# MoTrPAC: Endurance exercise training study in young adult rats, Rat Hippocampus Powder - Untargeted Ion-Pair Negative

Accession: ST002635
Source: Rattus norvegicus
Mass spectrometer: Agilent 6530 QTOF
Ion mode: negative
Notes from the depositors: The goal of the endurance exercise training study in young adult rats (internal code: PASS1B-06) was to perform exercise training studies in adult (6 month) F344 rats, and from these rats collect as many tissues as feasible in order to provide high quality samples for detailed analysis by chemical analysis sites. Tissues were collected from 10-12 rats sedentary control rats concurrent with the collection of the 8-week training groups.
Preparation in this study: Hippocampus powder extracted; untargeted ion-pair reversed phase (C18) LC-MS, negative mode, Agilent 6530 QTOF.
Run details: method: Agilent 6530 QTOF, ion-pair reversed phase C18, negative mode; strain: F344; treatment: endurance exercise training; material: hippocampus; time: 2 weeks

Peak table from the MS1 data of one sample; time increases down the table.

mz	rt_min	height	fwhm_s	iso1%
669.297	14.84	3.1e3	6	-
892.517	14.84	2.7e3	11	66
864.188	14.84	2.2e3	12	-
721.415	14.84	2.2e3	6	-
746.460	14.84	2.2e3	6	-
394.230	14.84	2.0e3	7	-
492.165	14.84	1.7e3	9	-
631.324	14.84	1.5e3	6	-
583.284	14.84	1.4e3	15	-
1042.406	14.84	1.4e3	9	-
811.599	14.84	1.4e3	26	-
641.353	14.84	1.2e3	5	-
646.319	14.84	1.1e3	13	-
663.302	14.84	1.0e3	11	-
670.234	14.86	3.2e3	14	33
331.236	14.86	2.5e3	9	-
928.088	14.86	2.3e3	5	-
953.495	14.86	2.0e3	5	68
848.455	14.86	1.9e3	5	67
776.273	14.86	1.6e3	8	-
592.305	14.86	1.5e3	5	-
840.188	14.86	1.4e3	6	-
933.428	14.86	1.4e3	5	-
1047.546	14.86	1.2e3	10	-
868.520	14.88	5.0e3	7	54
552.333	14.88	3.9e3	12	41
611.401	14.88	3.2e3	6	-
826.469	14.88	2.5e3	5	-
750.072	14.88	2.0e3	11	-
722.415	14.88	1.7e3	4	-
495.301	14.88	1.4e3	5	-
920.027	14.88	1.2e3	7	-
788.612	14.88	1.2e3	12	-
407.187	14.89	4.6e3	12	34
580.117	14.89	3.7e3	11	31
665.094	14.89	3.4e3	12	24
835.048	14.89	1.9e3	12	-
489.190	14.89	1.8e3	11	-
1038.470	14.89	1.4e3	7	-
994.353	14.91	1.8e3	6	-
